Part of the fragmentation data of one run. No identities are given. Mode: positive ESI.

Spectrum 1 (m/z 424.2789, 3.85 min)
Abundant, over 30%: [424.2811]
Less abundant, 5 to 30%: [111.0771,115.0887,123.0877,127.0761,167.0617,179.1082,197.1055,227.1181,240.1131,246.1478,292.1996,319.2071,363.2094,378.2765,407.2366,409.2576,422.2521]

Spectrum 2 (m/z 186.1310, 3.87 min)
Abundant, over 30%: [107.0848,163.1165,169.0849,186.1330]
Less abundant, 5 to 30%: [97.1041,102.9726,125.0915,151.0745,153.0940,154.0629,157.0813,157.1326,167.1115,168.1125,181.1235]

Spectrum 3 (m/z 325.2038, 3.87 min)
Abundant, over 30%: [99.0464,109.1024,153.0288,161.0574,163.1168,169.1252,183.1030,189.1091,205.1902,207.1025,223.1272,225.1066,262.1911,265.1736,281.1220,285.2829,309.1615,309.1981]

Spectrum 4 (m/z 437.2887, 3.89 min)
Abundant, over 30%: [437.2860]
Less abundant, 5 to 30%: [435.2304,435.2695]
Low abundance, up to 5%: [162.1430,166.1017,199.1093,209.0768,225.1595,235.2282,236.0939,237.1582,249.1483,265.1587,271.1577,327.2025,382.2649,400.2024,434.2816]

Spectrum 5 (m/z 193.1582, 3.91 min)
Abundant, over 30%: [135.1182,175.1451,193.1602]
Less abundant, 5 to 30%: [95.0495,107.0886,111.0829,119.0848,133.0667,147.1135,162.0683]

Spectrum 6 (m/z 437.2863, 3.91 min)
Abundant, over 30%: [437.2861]
Less abundant, 5 to 30%: [149.0556,153.0890,179.1431,183.0650,193.0829,241.0905,421.2199,435.2364,435.2726]
Low abundance, up to 5%: [161.0936,209.0885,221.1116,228.1476,244.1669,251.1762,377.1882,383.1425]

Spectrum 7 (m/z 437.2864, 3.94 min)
Abundant, over 30%: [437.2866]
Less abundant, 5 to 30%: [164.1573,193.0813,194.0884,223.1394,251.1656,269.1302,275.1454,278.1441,299.2173,321.1339,327.2561,375.1983,393.2926,419.2397,426.2018,435.1978,435.2528]

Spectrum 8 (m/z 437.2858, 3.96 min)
Abundant, over 30%: [437.2881]
Less abundant, 5 to 30%: [435.2703]
Low abundance, up to 5%: [111.0745,133.0854,143.1117,191.0722,191.1658,205.1287,206.1609,228.1113,263.1130,278.0724,287.1705,293.1720,355.2046,399.1387,416.2509,435.1741]

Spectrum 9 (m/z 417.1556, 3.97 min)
Abundant, over 30%: [99.0442,163.0400,167.0687,191.0708,263.1727,381.2638,415.2292,417.1511]
Less abundant, 5 to 30%: [95.0483,109.0654,125.0596,181.0506,213.0959,233.0823,235.0961,278.0888,353.0900,363.1922]

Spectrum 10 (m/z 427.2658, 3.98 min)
Abundant, over 30%: [427.2658]
Less abundant, 5 to 30%: [110.0690,209.1237,263.1597,425.2512,425.2903]
Low abundance, up to 5%: [100.1184,101.0603,181.1217,183.0966,183.1270,191.1007,324.1407,367.2491,373.2414,379.2801,390.2082,392.2456]

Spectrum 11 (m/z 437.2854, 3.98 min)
Abundant, over 30%: [437.2847]
Less abundant, 5 to 30%: [181.0820,435.2748]
Low abundance, up to 5%: [153.0852,159.1107,167.0726,188.1506,193.0817,207.1353,240.1764,277.0811,311.2180,315.1007,335.1886,343.1118,343.1475,369.1451,419.2697]

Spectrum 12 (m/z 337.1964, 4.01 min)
Abundant, over 30%: [337.1997]
Less abundant, 5 to 30%: [147.0809,160.1180,162.0953,171.1162,179.0722,185.0692,205.0023,209.1176,236.1266,257.1909,300.1654,312.1600,317.2100,318.2149,333.1511,335.2332]
Low abundance, up to 5%: [209.1532]

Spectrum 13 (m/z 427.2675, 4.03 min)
Abundant, over 30%: [295.1540,409.2216,427.2693]
Less abundant, 5 to 30%: [93.0673,107.0879,115.0859,117.0930,167.1495,177.0563,183.1041,197.0605,211.1347,237.1502,277.2164,297.2007,375.2543,377.2714,425.2558]

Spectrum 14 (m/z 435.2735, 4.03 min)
Abundant, over 30%: [435.2740]
Less abundant, 5 to 30%: [95.0847,108.0554,108.0928,133.0985,154.0931,167.0747,169.0898,245.1367,287.1610,295.1512,377.2270,401.2151,416.2382,417.2566,420.1941,433.2309,433.2630]

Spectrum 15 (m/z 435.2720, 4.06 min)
Abundant, over 30%: [435.2714]
Less abundant, 5 to 30%: [168.0732,180.0841,189.1131,193.0927,209.0812,228.1333,245.1384,335.1482,433.2529]
Low abundance, up to 5%: [133.1021,229.1913,237.1487,330.2001,334.1923,335.1925,398.2956,401.2315]

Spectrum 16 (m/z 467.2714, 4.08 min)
Abundant, over 30%: [467.2720]
Less abundant, 5 to 30%: [121.0411,449.2674,465.2532]
Low abundance, up to 5%: [139.0493,143.8454,157.1238,167.1082,223.0882,246.1421,251.1251,252.1253,257.1557,265.1422,387.2445,393.2525,431.2419,450.2656]

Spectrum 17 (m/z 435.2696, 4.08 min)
Abundant, over 30%: [435.2680]
Less abundant, 5 to 30%: [122.0857,127.0826,171.0986,335.1831,397.2199,401.2122,433.2477]
Low abundance, up to 5%: [121.1059,137.0653,161.1277,175.1098,182.0554,209.1274,259.1563,277.1783,293.0807,333.1069]

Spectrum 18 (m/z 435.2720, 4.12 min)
Abundant, over 30%: [435.2699]
Less abundant, 5 to 30%: [209.0824,336.1939,417.2591,433.2246,433.2587]
Low abundance, up to 5%: [111.0818,119.0885,176.0679,181.0775,221.1188,222.0814,261.1329,278.2040,305.2118,319.1603,377.2403,417.1567]

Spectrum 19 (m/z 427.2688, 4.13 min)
Abundant, over 30%: [93.0721,117.0919,124.0824,132.1057,143.0925,143.1060,148.0773,169.0955,175.1145,177.0495,201.1257,232.1544,239.1294,245.1348,251.1688,259.1702,393.2331,425.2507]

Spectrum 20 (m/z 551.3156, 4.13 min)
Abundant, over 30%: [549.3089,551.3179]
Less abundant, 5 to 30%: [99.0439,100.0505,175.0738,208.0717,261.1112,289.1779,308.1062,311.1887,335.1952,339.1255,381.2601,437.2496,514.3500,529.5183,549.2680,549.3820]

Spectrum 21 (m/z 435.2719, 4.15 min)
Abundant, over 30%: [435.2721]
Less abundant, 5 to 30%: [119.0901,167.0859,181.0499,205.1117,237.1832,261.1663,291.1866,417.2557,419.2027,433.2147,433.2638]
Low abundance, up to 5%: [121.0772,179.1064,191.0716,261.1114,320.1412,357.2305]

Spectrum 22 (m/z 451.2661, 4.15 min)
Abundant, over 30%: [449.2480,451.2679]
Less abundant, 5 to 30%: [111.0573,149.1326,171.1373,251.1299,263.1246,278.2193,292.1667,293.2119,309.1780,335.1778,349.1914,371.1503,393.2284,431.2414,435.1949,435.2721]

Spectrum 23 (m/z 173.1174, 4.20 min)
Abundant, over 30%: [109.0999,173.1196]
Less abundant, 5 to 30%: [103.0389,119.0843,128.1440,150.0175,155.1101]

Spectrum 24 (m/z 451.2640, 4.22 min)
Abundant, over 30%: [449.2564,451.2665]
Less abundant, 5 to 30%: [101.0659,133.1024,167.0731,177.1309,207.1362,251.1296,252.1256,296.1167,309.1787,335.1848,336.2157,341.2397,351.2263,415.2620,431.2469,433.2536]

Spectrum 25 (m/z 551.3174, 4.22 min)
Abundant, over 30%: [549.3040,551.3141]
Less abundant, 5 to 30%: [125.1044,133.0868,161.0920,167.0738,184.0818,213.1478,215.1085,220.1132,237.0872,295.1761,309.1643,333.0997,335.1754,351.2155,353.2400,393.2051]

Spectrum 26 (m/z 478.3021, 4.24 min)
Abundant, over 30%: [143.1056,162.0688,163.1079,209.1494,262.1037,281.1741,302.1021,306.1048,340.1296,351.2148,380.2914,383.2244,443.2527,444.2722,476.2917]
Less abundant, 5 to 30%: [137.0704,459.3107,476.2611]

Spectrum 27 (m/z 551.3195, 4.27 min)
Abundant, over 30%: [549.3011,551.3165]
Less abundant, 5 to 30%: [95.0484,115.0588,151.1109,165.0915,184.0783,191.1068,209.0790,221.1136,243.0504,293.1721,295.1447,310.1779,337.1042,385.1206,393.1829,548.3575]

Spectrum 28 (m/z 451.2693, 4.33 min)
Abundant, over 30%: [449.2489,451.2659]
Less abundant, 5 to 30%: [101.0685,121.0390,163.1137,171.1003,189.1160,193.1202,193.1537,233.0792,239.1251,247.1288,251.0925,335.1581,401.2283,415.2374,433.0466,433.2563]

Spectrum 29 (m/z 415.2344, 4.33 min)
Abundant, over 30%: [101.0611,127.0791,181.0476,191.0740,320.2427,361.2301,363.2513,397.2282,413.2316,415.2389]
Less abundant, 5 to 30%: [183.1075,215.1293,254.0975,254.1705,279.2041,345.2000,378.1896,399.2868]

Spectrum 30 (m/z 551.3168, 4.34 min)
Abundant, over 30%: [143.1067,283.1569,335.1897,549.3113,549.3740,551.3141]
Less abundant, 5 to 30%: [133.0880,173.1375,207.1025,209.0938,218.0865,239.1254,243.1218,263.1177,266.1623,267.1527,335.1378,337.1114]

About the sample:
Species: Homo sapiens
Instrument: maXis
Preparation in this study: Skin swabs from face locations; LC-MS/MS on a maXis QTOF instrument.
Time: day 1, 4 hours after first use
Treatment: Colgate facial cleanser
Material: facial skin swab
Project: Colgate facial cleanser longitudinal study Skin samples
